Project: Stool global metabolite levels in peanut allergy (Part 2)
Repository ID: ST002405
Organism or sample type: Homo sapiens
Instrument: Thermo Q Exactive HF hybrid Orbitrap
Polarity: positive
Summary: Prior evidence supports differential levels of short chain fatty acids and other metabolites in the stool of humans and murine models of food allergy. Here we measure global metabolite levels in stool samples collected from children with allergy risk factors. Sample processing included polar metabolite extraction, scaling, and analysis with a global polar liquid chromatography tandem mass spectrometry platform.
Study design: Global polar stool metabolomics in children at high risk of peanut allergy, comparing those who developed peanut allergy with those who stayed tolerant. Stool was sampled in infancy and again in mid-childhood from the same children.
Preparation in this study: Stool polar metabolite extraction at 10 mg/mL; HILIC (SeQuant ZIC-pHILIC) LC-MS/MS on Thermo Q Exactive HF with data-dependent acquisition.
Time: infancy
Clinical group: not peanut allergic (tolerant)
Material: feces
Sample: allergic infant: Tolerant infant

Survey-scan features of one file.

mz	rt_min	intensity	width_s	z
338.3422	0.56	1.3e5	36	-
234.0775	0.59	1.2e5	9	-
74.0608	0.87	1.3e5	30	-
234.0775	1.07	1.4e5	41	-
234.0775	1.50	1.8e5	44	1
116.0711	1.72	1.1e5	65	-
72.0816	1.88	3.6e5	82	-
213.0988	1.94	1.2e5	34	-
139.0182	2.14	3.1e5	147	-
163.1331	2.16	6.1e5	160	1
152.1284	2.16	4.3e5	149	-
168.9463	2.19	6.9e5	147	-
146.9806	2.19	6.1e5	154	-
180.1598	2.19	1.8e5	134	-
149.1177	2.19	1.6e5	113	-
89.1080	2.49	6.3e5	151	1
74.0608	2.54	1.2e5	22	-
234.0775	2.56	4.6e5	11	1
236.1841	2.56	2.6e5	34	-
171.1131	2.68	7.8e5	158	-
389.3446	2.79	1.8e5	14	-
354.3385	2.82	1.1e5	12	1
299.2588	2.84	8.1e5	15	1
284.2953	2.84	7.6e5	10	1
338.3424	2.84	7.6e5	11	1
326.3062	2.84	7.2e5	10	1
283.2638	2.84	6.5e5	10	1
300.1994	2.84	5.4e5	12	2
532.3317	2.84	3.3e5	15	1
312.3267	2.84	2.3e5	14	-
256.8505	2.84	2.2e5	14	3
383.3298	2.84	1.6e5	16	1
452.3246	2.84	1.5e5	16	1
318.3010	2.87	6.7e5	10	1
281.2481	2.87	5.3e5	11	1
393.2867	2.87	4.9e5	14	1
271.2272	2.87	3.2e5	13	-
288.2541	2.87	3.0e5	13	1
101.0604	2.87	1.9e5	14	-
383.3329	2.87	1.2e5	22	1
329.3234	2.87	1.2e5	16	-
354.3356	2.87	1.1e5	15	1
534.3469	2.91	4.1e5	19	1
428.2126	2.91	2.6e5	11	1
276.2180	2.91	2.4e5	14	-
279.2322	2.91	2.2e5	14	1
317.2869	2.91	1.4e5	16	-
279.1593	2.91	1.3e5	16	-
255.2324	2.91	1.2e5	13	-
587.2865	2.91	1.2e5	17	1
399.3282	2.91	1.2e5	24	-
545.3108	2.91	1.2e5	17	-
327.0097	2.91	1.0e5	21	-
314.2700	2.93	1.1e5	14	-
272.2014	2.95	8.4e5	13	1
297.2433	2.95	3.5e5	14	1
428.2091	2.95	2.1e5	14	1
295.2273	2.95	2.0e5	17	-
267.1232	2.95	1.8e5	14	-
307.2175	2.95	1.4e5	19	-
324.2912	2.95	1.3e5	18	-
351.1823	2.95	1.3e5	13	-
328.2472	2.95	1.1e5	16	-
315.2548	2.95	1.1e5	17	-
324.2888	2.95	1.1e5	18	-
260.1934	2.95	1.1e5	16	-
286.2370	2.95	1.0e5	16	-
236.1134	2.98	8.2e5	11	-
190.0505	2.98	5.1e5	11	-
388.1826	2.98	3.2e5	14	-
195.0657	2.98	2.3e5	9	-
336.1432	2.98	2.2e5	15	-
276.2167	2.98	2.0e5	16	-
332.2801	2.98	1.8e5	11	-
279.2331	2.98	1.8e5	10	-
105.0705	2.98	1.7e5	17	-
301.2948	2.98	1.6e5	11	-
246.0981	2.98	1.6e5	14	-
165.0916	2.98	1.5e5	21	-
368.2090	2.98	1.2e5	16	-
535.3495	2.98	1.2e5	14	-
368.2052	2.98	1.2e5	16	-
330.2657	2.98	1.2e5	13	-
290.2700	2.98	1.1e5	11	-
329.0060	2.98	1.1e5	16	-
410.2160	2.98	1.1e5	14	-
330.2627	2.98	1.1e5	19	-
316.1383	2.98	1.0e5	16	-
295.1921	2.98	1.0e5	16	-
317.2692	3.00	4.3e5	14	1
210.1355	3.00	3.4e5	11	-
548.3287	3.00	2.9e5	11	1
313.2364	3.00	1.8e5	15	-
159.0658	3.00	1.4e5	10	-
301.2930	3.00	1.4e5	19	-
258.2061	3.00	1.4e5	14	-
280.1920	3.00	1.4e5	11	-
289.1078	3.00	1.1e5	14	-
545.3175	3.00	1.1e5	6	-
336.1457	3.03	2.7e5	14	-
548.3249	3.03	2.4e5	21	1
313.2387	3.03	1.6e5	19	-
315.2521	3.03	1.1e5	14	-
258.2077	3.03	1.1e5	7	-
263.1642	3.03	1.0e5	14	-
256.1700	3.05	6.0e5	12	-
316.2124	3.05	5.9e5	11	-
309.1335	3.05	5.7e5	12	1
331.2175	3.05	3.4e5	21	-
194.1407	3.05	3.1e5	11	-
215.1583	3.05	1.9e5	16	-
246.1502	3.05	1.6e5	11	-
543.0090	3.05	1.2e5	8	-
410.2200	3.05	1.1e5	11	-
601.7100	3.05	1.0e5	7	-
319.1894	3.09	2.0e5	12	-
557.0100	3.09	1.9e5	7	-
551.3423	3.09	1.8e5	9	-
498.3135	3.09	1.6e5	6	-
523.2952	3.09	1.5e5	13	-
246.1490	3.09	1.4e5	17	-
273.1225	3.09	1.3e5	15	-
259.2011	3.09	1.2e5	11	-
220.1008	3.09	1.2e5	11	-
450.2373	3.09	1.1e5	15	-
109.1018	3.09	1.1e5	17	-
326.1598	3.11	4.6e5	12	1
218.0672	3.11	2.7e5	11	-
319.1917	3.11	2.5e5	14	-
228.1961	3.11	2.1e5	19	-
523.2913	3.11	1.8e5	15	-
524.3720	3.11	1.7e5	25	-
615.7152	3.11	1.7e5	24	-
452.3765	3.11	1.3e5	18	-
358.2688	3.11	1.2e5	15	-
309.1439	3.11	1.1e5	14	-
273.1247	3.11	1.1e5	15	-
243.1280	3.13	8.5e5	11	-
305.2109	3.13	5.1e5	14	1
527.6647	3.13	3.9e5	22	3
338.1610	3.13	3.8e5	18	-
258.1484	3.13	2.9e5	23	1
804.9877	3.13	2.0e5	22	-
149.0967	3.13	1.6e5	14	-
224.1858	3.13	1.6e5	13	-
163.1122	3.13	1.6e5	13	-
357.2377	3.13	1.4e5	13	-
295.1815	3.13	1.3e5	15	-
450.2417	3.13	1.3e5	11	-
513.6518	3.13	1.2e5	20	-
224.1285	3.13	1.2e5	13	-
257.1735	3.13	1.1e5	14	-
202.1231	3.16	4.6e5	13	-
782.4743	3.16	2.6e5	31	2
557.0151	3.16	2.5e5	23	-
421.2297	3.16	2.2e5	15	-
379.2502	3.16	1.7e5	30	-
601.0362	3.16	1.7e5	31	-
826.5010	3.16	1.5e5	28	-
137.0601	3.16	1.5e5	34	-
207.1597	3.16	1.4e5	13	-
483.6330	3.16	1.4e5	27	-
421.2573	3.16	1.2e5	19	-
287.1985	3.16	1.2e5	15	-
319.1650	3.19	8.3e5	13	1
178.0359	3.19	7.2e5	10	-
694.4214	3.19	4.7e5	23	1
88.0222	3.19	4.4e5	15	-
738.4482	3.19	4.0e5	28	2
258.1499	3.19	3.1e5	20	1
542.3399	3.19	3.1e5	25	-
571.6858	3.19	2.8e5	24	3
498.6428	3.19	1.9e5	24	-
848.5148	3.19	1.6e5	23	2
543.0035	3.19	1.4e5	23	-
452.3716	3.19	1.4e5	18	-
211.0968	3.19	1.2e5	10	-
351.1569	3.19	1.1e5	18	-
601.7055	3.19	1.1e5	13	-
351.1545	3.19	1.0e5	21	-
206.0850	3.21	8.5e5	10	-
716.4344	3.21	4.3e5	23	2
672.4088	3.21	4.2e5	23	2
220.0463	3.21	3.8e5	10	-
650.4003	3.21	3.8e5	16	-
760.4618	3.21	3.6e5	26	2
804.4869	3.21	2.6e5	22	1
513.3239	3.21	2.3e5	12	-
190.0900	3.21	2.3e5	10	-
143.1072	3.21	1.9e5	28	-
295.1451	3.21	1.8e5	17	-
870.5236	3.21	1.4e5	12	-
483.6378	3.21	1.4e5	12	-
623.3087	3.21	1.4e5	13	-
130.0324	3.21	1.3e5	15	-
328.1774	3.21	1.2e5	15	-
465.2849	3.21	1.1e5	27	-
335.2236	3.21	1.0e5	27	-
211.1333	3.24	4.2e5	12	-
344.2532	3.24	3.0e5	14	-
652.4104	3.24	2.9e5	18	1
338.1587	3.24	2.8e5	24	-
198.1127	3.24	2.6e5	12	-
440.2305	3.24	2.4e5	13	1
213.2158	3.24	2.2e5	11	-
320.1677	3.24	1.1e5	11	-
489.3584	3.24	1.0e5	25	-
234.1161	3.27	6.6e5	11	-
229.1916	3.27	5.0e5	13	-
628.3830	3.27	4.0e5	19	2
606.3670	3.27	3.5e5	12	2
542.3347	3.27	3.4e5	23	3
438.2833	3.27	3.3e5	11	2
379.2466	3.27	3.3e5	10	2
527.6585	3.27	2.6e5	27	3
696.4372	3.27	2.6e5	12	-
557.0092	3.27	2.6e5	9	3
344.2558	3.27	2.4e5	16	-
88.0764	3.27	2.4e5	12	-
498.3083	3.27	2.3e5	18	-
572.0248	3.27	2.3e5	21	-
460.2922	3.27	2.2e5	20	2
210.0572	3.27	2.1e5	11	-
171.1084	3.27	1.9e5	9	-
196.1448	3.27	1.7e5	14	-
504.3174	3.27	1.6e5	20	-
518.3191	3.27	1.6e5	9	-
466.3563	3.27	1.5e5	20	-
484.2794	3.27	1.4e5	9	-
241.1803	3.27	1.4e5	12	-
586.7024	3.27	1.4e5	23	-
827.0018	3.27	1.4e5	24	2
183.1019	3.27	1.3e5	11	-
505.3557	3.27	1.3e5	16	-
523.3627	3.27	1.2e5	23	-
648.3818	3.27	1.2e5	16	-
692.4078	3.27	1.2e5	12	-
209.0814	3.27	1.1e5	23	-
471.3479	3.27	1.0e5	25	-
215.0963	3.30	6.7e5	11	-
351.1735	3.30	5.6e5	11	1
456.2510	3.30	5.4e5	20	1
608.3845	3.30	5.2e5	16	1
512.9885	3.30	4.1e5	23	3
220.1449	3.30	3.5e5	13	-
289.1556	3.30	3.3e5	13	-
176.0743	3.30	3.3e5	11	-
279.1335	3.30	3.3e5	12	-
440.2270	3.30	3.2e5	16	1
392.2239	3.30	3.1e5	10	-
394.2529	3.30	2.7e5	15	2
586.3611	3.30	2.6e5	33	-
356.1698	3.30	2.6e5	12	-
217.1008	3.30	2.5e5	13	-
587.2886	3.30	2.5e5	14	-
120.0811	3.30	2.3e5	21	-
238.1073	3.30	2.2e5	13	-
469.3704	3.30	2.0e5	17	-
214.1573	3.30	2.0e5	8	-
324.0823	3.30	1.9e5	12	-
196.1336	3.30	1.9e5	12	-
244.1908	3.30	1.8e5	14	-
357.2342	3.30	1.7e5	18	-
394.2563	3.30	1.7e5	13	-
247.1656	3.30	1.5e5	10	-
172.1466	3.30	1.4e5	9	-
761.4648	3.30	1.4e5	22	-
504.3226	3.30	1.3e5	19	-
416.7672	3.30	1.2e5	20	-
498.9765	3.30	1.2e5	28	-
616.0482	3.30	1.2e5	27	-
684.4212	3.30	1.1e5	17	-
485.2679	3.30	1.1e5	10	-
468.3669	3.33	9.1e5	16	1
175.0903	3.33	8.8e5	12	-
279.1705	3.33	8.7e5	12	-
289.1540	3.33	6.1e5	8	-
165.1026	3.33	6.1e5	8	-
359.1967	3.33	5.0e5	10	-
361.2132	3.33	4.6e5	11	1
521.3351	3.33	4.1e5	13	-
416.2663	3.33	4.0e5	16	2
694.4256	3.33	3.7e5	16	2
438.2786	3.33	3.6e5	20	2
243.1702	3.33	3.5e5	10	-
650.3935	3.33	3.4e5	24	2
356.1714	3.33	3.4e5	10	-
319.2026	3.33	3.2e5	13	-
482.3463	3.33	3.1e5	28	-
606.3723	3.33	3.1e5	21	2
418.2109	3.33	2.5e5	10	-
225.1238	3.33	2.4e5	14	-
266.1381	3.33	2.4e5	12	-
584.3612	3.33	2.4e5	21	2
584.3547	3.33	2.3e5	20	2
484.2755	3.33	2.1e5	11	-
562.3407	3.33	2.0e5	18	2
540.3339	3.33	1.9e5	13	-
317.1494	3.33	1.9e5	15	-
466.3512	3.33	1.8e5	21	-
214.1077	3.33	1.8e5	10	-
682.4218	3.33	1.7e5	14	-
673.4119	3.33	1.6e5	19	-
739.4518	3.33	1.6e5	24	-
209.1291	3.33	1.6e5	14	-
372.2427	3.33	1.5e5	10	-
482.3045	3.33	1.5e5	20	2
415.3227	3.33	1.5e5	8	-
453.2843	3.33	1.4e5	15	-
422.2880	3.33	1.3e5	17	-
149.1177	3.33	1.3e5	18	-
423.2728	3.33	1.3e5	25	-
726.4487	3.33	1.3e5	16	-
284.2064	3.33	1.2e5	10	-
507.3711	3.33	1.0e5	25	-
594.3666	3.37	7.0e5	12	1
488.2702	3.37	5.8e5	18	1
433.2822	3.37	5.8e5	16	-
217.1545	3.37	4.8e5	12	-
178.1229	3.37	4.6e5	12	-
335.1615	3.37	4.5e5	14	-
454.3515	3.37	4.0e5	19	1
409.2592	3.37	3.8e5	18	2
628.3880	3.37	3.3e5	10	2
679.3696	3.37	3.0e5	16	1
387.2449	3.37	2.7e5	20	2
512.9834	3.37	2.7e5	28	-
324.0848	3.37	2.6e5	12	-
431.2715	3.37	2.5e5	10	2
279.1348	3.37	2.3e5	11	-
282.0733	3.37	2.0e5	10	-
250.1118	3.37	2.0e5	8	-
498.3418	3.37	2.0e5	30	-
566.3343	3.37	2.0e5	12	-
241.1184	3.37	2.0e5	16	-
531.3126	3.37	1.9e5	14	-
300.3361	3.37	1.7e5	16	-
422.2918	3.37	1.6e5	13	-
571.6914	3.37	1.6e5	10	-
457.2512	3.37	1.6e5	22	-
451.3440	3.37	1.6e5	19	-
350.2280	3.37	1.6e5	8	-
422.2127	3.37	1.6e5	10	-
451.3394	3.37	1.5e5	18	-
490.3028	3.37	1.5e5	23	-
560.3305	3.37	1.5e5	12	-
512.3184	3.37	1.5e5	8	-
593.0782	3.37	1.3e5	8	-
223.1081	3.37	1.3e5	13	-
210.1699	3.37	1.2e5	13	-
505.3509	3.37	1.2e5	28	-
525.3766	3.37	1.1e5	31	-
140.1073	3.40	9.0e5	10	-
488.2678	3.40	8.2e5	16	1
468.3701	3.40	7.8e5	17	1
164.0742	3.40	7.7e5	10	-
594.3730	3.40	7.3e5	12	1
212.1283	3.40	6.1e5	14	-
484.3617	3.40	5.0e5	25	1
454.3549	3.40	4.8e5	20	1
333.1445	3.40	4.4e5	12	-
638.3986	3.40	3.9e5	8	1
615.3161	3.40	3.9e5	14	1
335.1590	3.40	3.4e5	19	-
596.3400	3.40	3.2e5	10	-
482.3500	3.40	3.1e5	21	-
120.0481	3.40	2.8e5	8	-
593.5936	3.40	2.5e5	12	-
158.0968	3.40	2.2e5	10	-
314.2165	3.40	2.1e5	8	-
330.2373	3.40	2.0e5	14	-
621.3280	3.40	1.8e5	18	-
562.3468	3.40	1.8e5	12	-
756.4546	3.40	1.6e5	12	-
474.2916	3.40	1.5e5	19	-
389.2055	3.40	1.4e5	35	-
480.3311	3.40	1.3e5	17	-
77.9377	3.40	1.2e5	27	-
234.1338	3.43	7.1e5	12	-
293.1491	3.43	3.2e5	12	-
467.3397	3.43	3.2e5	20	-
453.3563	3.43	2.4e5	12	-
237.1235	3.43	2.3e5	10	-
370.1490	3.43	1.9e5	10	-
233.1498	3.43	1.8e5	8	-
309.1813	3.43	1.5e5	14	-
201.1237	3.43	1.4e5	10	-
622.3317	3.43	1.2e5	14	-
343.1650	3.46	8.5e5	14	1
305.1863	3.46	7.5e5	10	1
159.1131	3.46	7.1e5	12	-
484.3653	3.46	6.7e5	18	1
156.1386	3.46	6.4e5	12	-
591.0554	3.46	6.2e5	10	1
624.3844	3.46	5.9e5	16	1
500.3583	3.46	5.9e5	14	1
551.3452	3.46	5.6e5	14	1
591.5766	3.46	5.2e5	14	1
393.1512	3.46	3.5e5	12	-
467.3364	3.46	2.9e5	14	-
